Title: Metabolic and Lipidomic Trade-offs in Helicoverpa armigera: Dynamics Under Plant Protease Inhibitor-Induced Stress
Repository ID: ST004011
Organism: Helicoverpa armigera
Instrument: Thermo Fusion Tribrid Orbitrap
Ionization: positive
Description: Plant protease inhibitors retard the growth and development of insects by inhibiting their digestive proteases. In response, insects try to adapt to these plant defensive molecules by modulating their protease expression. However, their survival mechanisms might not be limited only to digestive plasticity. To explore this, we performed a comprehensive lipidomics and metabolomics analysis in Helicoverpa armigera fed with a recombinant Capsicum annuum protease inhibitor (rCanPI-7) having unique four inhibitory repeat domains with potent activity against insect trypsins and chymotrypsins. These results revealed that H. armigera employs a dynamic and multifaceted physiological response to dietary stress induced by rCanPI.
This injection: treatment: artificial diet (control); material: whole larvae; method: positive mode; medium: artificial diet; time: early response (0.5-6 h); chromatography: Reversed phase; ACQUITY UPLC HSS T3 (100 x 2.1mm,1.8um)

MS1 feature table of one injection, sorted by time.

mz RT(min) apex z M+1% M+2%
863.566 10.80 2.2e6 - - -
534.488 10.80 2.0e6 - - -
657.507 10.80 1.9e6 1 47 -
872.538 10.80 1.7e6 1 61 -
766.537 10.80 1.4e6 1 59 -
700.572 10.80 1.0e6 - - -
540.535 10.83 6.8e7 1 37 8
960.750 10.83 1.6e6 1 60 -
792.551 10.83 1.5e6 - - -
792.574 10.83 1.4e6 - - -
563.504 10.83 1.1e6 1 51 -
770.570 10.86 2.0e7 1 45 13
788.543 10.86 7.9e6 1 48 16
594.508 10.86 4.7e6 1 47 -
808.586 10.86 4.3e6 1 58 19
724.529 10.86 2.6e6 1 41 -
599.465 10.86 1.0e6 - - -
738.505 10.89 9.7e6 1 44 -
962.766 10.89 1.7e6 1 57 37
703.539 10.89 1.6e6 1 57 -
716.523 10.92 2.7e8 1 42 10
724.573 10.92 2.4e6 - - -
706.539 10.92 1.8e6 1 44 -
575.504 10.92 1.5e6 1 53 -
725.557 10.95 2.5e6 1 42 -
703.576 10.98 1.4e8 1 44 10
742.578 10.98 1.0e6 - - -
742.539 11.00 2.4e8 1 45 11
764.521 11.00 5.7e6 1 44 -
732.555 11.03 2.8e7 1 42 11
733.585 11.03 2.5e6 1 52 10
606.510 11.03 1.3e6 1 40 -
725.577 11.03 1.1e6 - - -
745.586 11.06 1.4e7 1 39 -
715.576 11.06 4.1e6 1 44 13
628.552 11.06 2.0e6 1 43 -
601.519 11.06 1.2e6 1 55 -
758.570 11.09 9.3e8 1 46 12
780.553 11.09 1.4e7 1 53 -
759.533 11.09 3.3e6 - - -
279.232 11.09 2.8e6 1 13 -
769.559 11.09 1.6e6 2 97 -
654.567 11.12 2.5e6 1 33 -
758.623 11.12 1.6e6 - - -
632.525 11.15 4.7e6 1 43 -
758.611 11.15 3.8e6 - - -
784.641 11.15 2.1e6 - - -
768.555 11.15 2.0e6 - - -
882.609 11.15 1.6e6 - - -
784.630 11.18 4.2e6 1 53 -
518.493 11.18 1.5e6 1 42 -
1161.852 11.18 1.1e6 2 102 -
798.609 11.21 1.3e6 1 43 -
784.586 11.23 9.8e8 1 47 13
785.546 11.23 4.0e6 1 34 -
687.544 11.23 1.8e6 1 49 -
783.073 11.23 1.8e6 1 17 -
1174.358 11.23 1.2e6 2 156 -
730.539 11.26 7.6e6 1 52 -
705.593 11.26 2.7e6 1 57 -
795.576 11.29 1.4e6 - - -
808.587 11.29 1.3e6 1 54 -
705.555 11.29 1.2e6 1 45 -
807.070 11.35 1.2e6 - - -
796.078 11.38 1.5e6 - - -
1185.348 11.38 1.2e6 2 118 -
793.558 11.38 1.2e6 2 104 -
747.573 11.40 4.8e6 1 24 -
750.545 11.40 1.2e6 1 59 -
806.567 11.43 1.9e7 1 53 12
810.601 11.43 1.7e7 1 51 14
718.539 11.46 6.1e7 1 42 10
747.601 11.46 1.7e7 1 50 11
582.509 11.46 4.9e6 1 35 6
740.522 11.46 2.6e6 1 47 -
790.560 11.46 1.1e6 1 38 -
726.544 11.49 2.1e7 1 45 -
717.591 11.49 1.3e7 1 43 10
944.756 11.49 2.8e6 1 63 -
560.502 11.49 1.0e6 1 33 31
689.559 11.52 1.2e7 1 43 11
538.520 11.52 8.6e6 1 38 5
562.520 11.52 4.7e6 1 45 8
520.509 11.52 4.2e6 1 35 7
752.559 11.52 4.1e6 1 41 10
751.573 11.52 2.3e6 1 40 75
728.603 11.52 1.9e6 - - -
729.591 11.55 6.8e7 1 45 11
744.515 11.58 1.2e6 1 50 -
744.555 11.61 2.0e8 1 45 11
634.541 11.61 1.9e8 1 42 10
639.496 11.61 1.2e7 - - -
608.525 11.61 7.9e6 1 35 9
770.570 11.61 7.8e6 1 45 -
766.536 11.61 5.9e6 1 49 12
617.514 11.61 5.2e6 1 41 -
759.602 11.61 2.7e6 1 56 15
599.504 11.61 1.9e6 1 36 9
337.274 11.61 1.9e6 1 26 -
655.471 11.61 1.3e6 1 49 -
